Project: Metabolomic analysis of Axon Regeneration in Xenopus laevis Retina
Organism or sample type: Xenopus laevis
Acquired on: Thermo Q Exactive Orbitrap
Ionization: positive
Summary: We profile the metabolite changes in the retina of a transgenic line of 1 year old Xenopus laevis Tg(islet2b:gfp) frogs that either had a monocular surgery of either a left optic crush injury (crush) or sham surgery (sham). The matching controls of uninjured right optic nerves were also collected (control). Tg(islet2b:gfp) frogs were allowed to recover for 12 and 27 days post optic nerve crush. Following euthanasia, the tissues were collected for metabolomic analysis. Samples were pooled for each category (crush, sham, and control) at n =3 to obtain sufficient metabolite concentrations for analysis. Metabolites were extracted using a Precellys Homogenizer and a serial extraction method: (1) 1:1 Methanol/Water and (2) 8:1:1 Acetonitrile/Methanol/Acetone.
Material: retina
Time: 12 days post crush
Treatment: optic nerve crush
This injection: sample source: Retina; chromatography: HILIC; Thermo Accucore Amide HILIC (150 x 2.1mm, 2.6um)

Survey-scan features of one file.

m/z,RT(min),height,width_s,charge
195.1488,3.29,2.9e5,38,-
476.3053,3.29,2.4e5,8,-
270.2785,3.29,2.3e5,5,-
791.5762,3.29,1.9e5,12,-
155.1539,3.29,1.8e5,9,-
495.0893,3.29,1.6e5,6,-
244.2266,3.29,1.2e5,27,-
189.1230,3.29,1.0e5,23,-
378.3026,3.29,9.8e4,14,-
229.1331,3.29,9.3e4,18,-
819.6072,3.31,2.9e5,20,1
92.7321,3.31,2.2e5,17,-
203.9950,3.31,1.2e5,7,-
205.0790,3.33,6.2e5,9,1
136.0503,3.33,4.7e5,218,-
199.0008,3.33,3.1e5,9,-
194.1536,3.33,1.3e5,16,-
460.2680,3.33,1.2e5,7,-
84.0578,3.34,7.9e5,10,-
578.9041,3.34,4.3e5,7,1
564.8885,3.34,3.6e5,6,-
554.9040,3.34,2.4e5,6,-
537.8773,3.34,1.7e5,6,-
228.1013,3.34,1.4e5,8,-
540.8884,3.34,1.4e5,4,-
432.2370,3.34,1.2e5,8,-
142.1224,3.34,1.2e5,26,-
200.9962,3.34,1.1e5,8,-
808.5822,3.36,9.6e5,18,-
779.5398,3.36,3.5e5,16,-
89.7291,3.36,2.2e5,17,-
766.5736,3.36,1.9e5,15,-
84.6197,3.36,1.5e5,7,-
89.6168,3.36,1.5e5,18,-
550.8728,3.36,1.1e5,5,-
734.5572,3.38,7.8e5,13,1
756.5522,3.38,6.2e5,14,1
84.5083,3.38,4.2e5,9,-
810.5995,3.38,4.1e5,15,-
480.3071,3.41,1.0e6,5,-
210.1483,3.41,4.6e5,5,-
464.3124,3.41,3.0e5,4,-
428.3724,3.41,2.4e5,5,-
448.3409,3.41,2.1e5,5,-
426.3565,3.43,6.3e5,5,-
186.1485,3.45,2.0e5,19,-
786.5994,3.47,1.0e6,14,1
734.5680,3.47,9.0e5,13,1
706.5367,3.47,7.5e5,9,1
718.5730,3.47,7.4e5,10,1
784.5844,3.47,6.7e5,14,1
81.3938,3.47,5.9e5,12,-
104.1072,3.47,5.2e5,4,-
704.5208,3.47,4.9e5,12,1
744.5882,3.47,3.4e5,13,-
716.5571,3.47,3.2e5,14,1
788.6156,3.47,3.1e5,13,1
746.5683,3.47,2.7e5,13,1
202.1797,3.47,2.7e5,16,-
81.5052,3.47,2.4e5,9,-
84.6198,3.47,2.4e5,6,-
200.1656,3.47,2.2e5,5,-
84.2843,3.47,1.9e5,9,-
83.0684,3.47,1.2e5,15,-
744.5521,3.47,1.2e5,13,-
92.8436,3.47,1.1e5,6,-
209.1644,3.47,1.0e5,6,-
822.5989,3.47,9.7e4,13,-
81.1698,3.47,9.5e4,10,-
718.5368,3.47,9.4e4,18,-
164.0563,3.48,1.3e5,24,-
548.2733,3.50,1.7e5,21,-
526.2620,3.50,1.2e5,15,-
482.3230,3.52,3.7e5,7,-
184.0728,3.57,7.4e5,5,-
568.3202,3.57,5.1e5,9,-
84.0578,3.59,7.2e5,8,-
448.3409,3.59,2.8e5,7,1
883.5304,3.59,2.3e5,20,-
504.2976,3.59,1.7e5,28,-
385.2724,3.59,1.0e5,16,-
81.5052,3.59,9.2e4,17,-
426.3566,3.61,5.5e5,13,-
210.1484,3.61,5.2e5,18,1
464.3125,3.61,2.7e5,15,1
554.3227,3.61,2.1e5,14,-
472.3407,3.61,1.6e5,14,1
555.3623,3.61,1.4e5,15,-
524.2757,3.61,1.4e5,17,-
505.3106,3.61,1.0e5,24,-
83.0563,3.62,3.3e5,10,-
85.0675,3.62,1.2e5,32,-
989.6542,3.64,5.7e5,5,-
991.6699,3.64,4.3e5,5,1
987.6381,3.64,1.6e5,4,-
490.1906,3.64,1.5e5,12,-
84.0579,3.66,7.9e5,9,-
95.0243,3.66,5.7e5,99,-
427.3601,3.66,1.5e5,12,-
584.3549,3.66,1.0e5,15,-
528.3074,3.68,1.4e6,21,1
880.5101,3.68,1.4e6,24,1
219.1487,3.68,5.6e5,10,-
478.2916,3.68,5.3e5,16,1
504.3073,3.68,3.9e5,21,-
808.5826,3.68,2.2e5,6,-
908.5410,3.68,2.1e5,18,1
530.3227,3.68,1.9e5,22,1
131.5713,3.68,1.5e5,21,-
398.3255,3.68,1.2e5,16,-
438.2968,3.68,1.0e5,9,-
452.2760,3.69,4.9e5,16,1
572.3695,3.69,1.5e5,22,-
104.1072,3.71,8.4e5,5,-
454.2916,3.71,6.2e5,10,1
86.0968,3.71,5.8e5,4,-
146.1172,3.71,2.3e5,6,-
400.3411,3.71,2.2e5,15,1
556.3381,3.71,2.0e5,26,1
550.3276,3.71,1.9e5,5,-
126.1276,3.71,1.6e5,18,-
569.3180,3.71,1.6e5,12,-
568.3752,3.71,1.5e5,10,-
596.3694,3.71,1.2e5,28,-
573.3725,3.71,1.1e5,8,-
572.3501,3.71,1.1e5,24,-
526.3130,3.73,3.2e5,10,-
142.0829,3.73,2.0e5,29,-
566.3225,3.73,1.3e5,29,-
569.3604,3.73,1.1e5,8,-
526.3218,3.73,1.0e5,18,-
82.0485,3.75,6.1e5,15,-
482.3229,3.75,4.1e5,29,1
703.5734,3.75,1.5e5,14,1
184.0728,3.76,9.8e5,6,-
158.1536,3.76,8.8e5,5,-
83.0859,3.76,9.3e4,49,-
578.9042,3.78,4.0e5,4,-
199.0008,3.78,3.6e5,6,-
205.0789,3.78,2.7e5,8,-
500.2396,3.78,2.6e5,5,-
650.4379,3.78,2.5e5,5,1
142.1417,3.78,2.3e5,38,-
564.8890,3.78,2.2e5,3,-
196.0035,3.78,2.1e5,8,-
337.2396,3.78,2.1e5,10,-
460.2084,3.78,2.0e5,5,-
838.5364,3.78,1.9e5,12,-
184.0702,3.78,1.9e5,10,-
522.3738,3.78,1.8e5,5,-
420.1770,3.78,1.7e5,5,-
380.1458,3.78,1.5e5,6,-
580.3598,3.78,1.1e5,4,-
549.3732,3.78,1.1e5,27,-
340.1147,3.78,1.0e5,9,-
237.0299,3.78,9.2e4,5,-
332.3302,3.80,1.3e6,9,1
571.3575,3.80,8.9e5,25,-
304.2990,3.80,7.0e5,9,-
154.0720,3.80,6.3e5,9,-
360.3614,3.80,3.3e5,8,1
318.2914,3.80,2.2e5,12,-
316.2110,3.80,2.0e5,8,-
550.3852,3.80,1.8e5,21,-
590.3204,3.80,1.8e5,19,1
432.2794,3.80,1.6e5,7,-
620.3912,3.80,1.5e5,4,-
124.1120,3.80,1.3e5,36,-
622.4060,3.80,1.2e5,9,-
81.3937,3.80,1.1e5,4,-
792.5517,3.80,1.0e5,10,-
246.2057,3.82,5.9e5,3,-
836.5206,3.82,3.1e5,8,1
182.1033,3.82,2.0e5,10,-
144.1380,3.82,1.7e5,59,-
178.0720,3.83,3.7e5,12,-
839.5391,3.83,1.2e5,14,-
100.0872,3.85,8.9e5,9,-
71.0246,3.85,6.7e5,42,-
86.0968,3.85,5.5e5,5,-
522.3323,3.85,2.1e5,10,-
143.0812,3.85,2.0e5,14,-
79.9902,3.85,1.6e5,9,-
79.0422,3.85,1.4e5,15,-
107.0605,3.85,1.2e5,9,-
96.0577,3.87,1.3e5,19,-
86.0241,3.87,1.1e5,29,-
568.3153,3.89,4.8e5,16,-
548.3697,3.89,3.5e5,29,-
494.3031,3.89,1.2e5,17,-
83.0530,3.90,2.3e5,8,-
510.3542,3.90,1.4e5,32,-
118.1226,3.92,1.4e6,5,-
568.3568,3.92,3.3e5,16,1
83.0679,3.92,1.5e5,18,-
546.3540,3.94,1.4e6,28,1
184.0729,3.94,1.1e6,17,-
468.3074,3.94,1.1e6,17,1
84.0578,3.94,8.5e5,12,-
492.3072,3.94,6.6e5,18,1
568.3620,3.94,5.5e5,15,1
101.0712,3.94,3.3e5,177,-
546.3444,3.94,3.0e5,24,-
989.6544,3.94,2.8e5,12,1
462.2239,3.94,2.7e5,16,-
568.3682,3.94,2.3e5,14,-
516.3069,3.94,2.3e5,18,1
502.2553,3.94,2.3e5,27,-
422.1927,3.94,2.3e5,22,-
506.3229,3.94,1.6e5,24,-
382.1615,3.94,1.5e5,22,-
568.3747,3.94,1.2e5,14,-
526.3076,3.94,9.9e4,13,-
550.3292,3.94,9.4e4,8,-
524.3700,3.95,1.2e6,21,1
518.3229,3.95,7.7e5,23,1
508.3385,3.95,7.1e5,24,1
193.0829,3.95,2.7e5,15,-
153.0534,3.95,1.9e5,15,-
991.6701,3.95,1.8e5,13,1
508.3750,3.95,1.7e5,17,-
572.3605,3.95,1.7e5,27,-
584.3331,3.95,1.5e5,17,-
987.6376,3.95,1.2e5,9,-
466.2916,3.95,1.1e5,25,-
628.3811,3.95,1.1e5,6,-
836.5402,3.95,9.6e4,21,-
168.1226,3.97,2.2e5,6,-
143.1176,3.97,1.9e5,47,-
98.0433,3.97,1.4e5,68,-
478.3281,3.97,1.1e5,14,-
315.2635,4.01,1.1e5,23,-
161.0917,4.01,1.0e5,23,-
197.1141,4.02,3.6e5,17,-
82.0485,4.04,6.3e5,17,-
104.1071,4.04,5.7e5,8,-
504.3410,4.04,9.6e4,24,-
496.3586,4.06,1.4e5,6,-
269.0873,4.08,1.0e6,21,-
159.1570,4.08,1.8e5,20,-
169.0829,4.08,1.4e5,23,-
97.0763,4.09,5.4e5,22,-
80.0500,4.09,3.2e5,10,-
638.3287,4.09,1.2e5,15,-
99.0920,4.11,1.2e5,38,-
112.0758,4.11,1.0e5,72,-
159.1125,4.13,1.6e5,29,-
171.1488,4.13,1.1e5,61,-
83.0406,4.13,1.1e5,24,-
224.0773,4.13,9.1e4,23,-
83.0566,4.15,2.7e5,4,-
114.0914,4.15,1.4e5,55,-
570.3003,4.15,1.0e5,18,-
70.0657,4.15,9.6e4,71,-
572.2970,4.16,7.6e5,14,1
170.1284,4.16,2.9e5,17,-
546.2811,4.16,2.3e5,14,1
158.1173,4.16,1.6e5,37,-
87.0557,4.16,1.3e5,51,-
522.2815,4.16,1.2e5,9,-
548.2967,4.16,1.1e5,20,-
688.3438,4.16,9.8e4,16,-
246.2058,4.18,1.3e6,23,1
111.0918,4.18,1.1e6,45,1
295.1281,4.18,8.3e5,13,1
580.4070,4.18,5.4e5,10,-
141.1019,4.18,4.3e5,37,-
524.2970,4.18,4.2e5,15,-
182.1285,4.18,2.7e5,29,-
544.2655,4.18,2.2e5,13,1
615.3389,4.18,2.1e5,17,1
85.0765,4.18,1.8e5,20,-
167.1175,4.18,1.6e5,26,-
127.0865,4.18,1.6e5,20,-
317.2790,4.18,1.3e5,18,-
206.1746,4.18,1.2e5,13,-
270.0906,4.18,1.2e5,22,-
172.1692,4.18,1.1e5,22,-
662.3281,4.18,1.1e5,16,-
574.3129,4.18,9.9e4,14,1
138.0659,4.20,1.4e6,68,-
168.1128,4.20,4.7e5,31,-
496.2659,4.20,1.3e5,20,-
202.1747,4.20,1.2e5,15,-
592.2630,4.22,1.1e5,18,-
178.1434,4.22,1.0e5,20,-
109.0762,4.22,9.3e4,38,-
626.3913,4.23,1.3e6,9,1
554.3916,4.23,4.5e5,8,1
552.3758,4.23,3.7e5,9,1
115.0866,4.23,3.6e5,22,-
322.2401,4.23,3.6e5,16,-
600.3756,4.23,1.8e5,7,-
581.4106,4.23,1.8e5,10,-
602.3913,4.23,1.1e5,8,-
525.3002,4.23,1.0e5,20,-
97.0763,4.25,6.6e5,36,-
296.2093,4.25,4.3e5,9,1
160.1329,4.25,1.7e5,19,-
521.3339,4.27,6.8e5,3,-
485.3574,4.27,5.5e5,3,-
94.0655,4.27,5.0e5,26,-
117.1135,4.27,4.4e5,8,-
139.0864,4.27,2.8e5,4,-
441.3313,4.27,2.3e5,5,-
427.2447,4.27,1.7e5,4,-
232.1150,4.27,1.4e5,8,-
80.0500,4.29,3.7e5,35,-
157.0969,4.29,2.1e5,6,-
164.0914,4.29,9.2e4,55,-
412.2085,4.30,1.5e6,4,-
502.2553,4.30,1.3e6,4,-
382.1616,4.30,9.4e5,4,-
199.0008,4.30,7.4e5,7,-
254.1591,4.30,6.9e5,20,1
101.0712,4.30,3.9e5,51,-
460.2084,4.30,3.8e5,3,-
153.1019,4.30,2.0e5,30,-
224.1752,4.30,1.4e5,15,-
272.1849,4.30,1.2e5,19,-
195.0985,4.30,1.0e5,10,-
462.2240,4.32,1.4e6,4,-
422.1928,4.32,1.4e6,4,-
542.2866,4.32,1.3e6,4,1
263.0883,4.32,1.7e5,12,-
353.1445,4.32,1.4e5,9,-
476.3056,4.32,1.2e5,9,-
211.1436,4.32,1.1e5,12,-
708.4876,4.32,1.0e5,8,-
83.0531,4.34,1.1e5,17,-
205.0790,4.36,1.8e5,20,-
182.1033,4.36,1.0e5,10,-
332.3302,4.37,1.0e6,8,1
86.0968,4.37,9.7e5,19,-
135.0915,4.37,8.9e5,24,-
732.5521,4.37,7.1e5,8,1
256.2992,4.37,7.0e5,8,-
760.5836,4.37,6.7e5,9,1
246.1694,4.37,6.5e5,8,-
304.2991,4.37,6.3e5,8,1
298.3097,4.37,5.2e5,9,1
806.5677,4.37,5.1e5,8,1
146.1172,4.37,5.0e5,7,-
352.1815,4.37,4.0e5,20,-
300.3253,4.37,3.4e5,8,-
154.0720,4.37,2.6e5,9,-
360.3614,4.37,2.6e5,8,1
758.5678,4.37,2.3e5,8,1
318.2914,4.37,2.3e5,9,-
878.5670,4.37,1.8e5,9,1
804.5517,4.37,1.7e5,6,1
344.2270,4.37,1.7e5,8,-
337.2396,4.37,1.7e5,8,-
503.2950,4.37,1.6e5,7,-
836.5204,4.37,1.5e5,8,1
130.1225,4.37,1.3e5,37,-
105.1105,4.37,1.2e5,5,-
316.2111,4.37,1.2e5,9,-
730.5364,4.37,1.2e5,7,-
210.1278,4.37,1.1e5,10,-
314.3045,4.37,1.1e5,12,-
195.1488,4.37,1.1e5,7,-
488.3569,4.37,9.9e4,7,-
313.3205,4.37,9.5e4,9,-
248.2214,4.39,2.5e5,9,-
834.5990,4.39,2.5e5,8,1
166.0858,4.39,2.1e5,4,-
780.5522,4.39,1.8e5,7,1
832.5831,4.39,1.3e5,7,1
285.2893,4.39,1.0e5,12,-
166.0720,4.39,1.0e5,13,-
838.5366,4.39,9.6e4,5,-
254.1399,4.39,9.6e4,18,-
746.6042,4.39,9.5e4,8,-
100.0872,4.41,1.2e6,9,-
129.1021,4.41,8.3e5,38,-
103.0586,4.41,1.9e5,36,-
326.2528,4.41,1.2e5,24,-
210.1293,4.43,1.8e5,15,-
84.0578,4.44,7.1e5,21,1
222.1694,4.44,5.6e5,48,-
122.0964,4.46,4.0e5,31,-
208.1175,4.48,4.2e5,12,1
238.1279,4.48,1.5e5,28,-
326.0735,4.48,1.0e5,9,-
125.1072,4.50,8.0e5,38,-
169.1332,4.50,1.2e5,34,-
165.0506,4.51,7.0e5,12,1
195.1223,4.51,3.2e5,83,-
139.0863,4.51,2.3e5,19,-
160.0965,4.51,2.0e5,40,-
184.0451,4.51,1.7e5,10,-
150.0771,4.51,1.3e5,15,-
221.1693,4.51,1.3e5,6,-
183.0611,4.51,1.2e5,9,-
477.3079,4.51,1.1e5,18,-
176.0914,4.51,1.1e5,38,-
296.2094,4.51,1.1e5,9,-
225.0715,4.53,1.0e6,13,1
196.0035,4.53,9.0e5,18,-
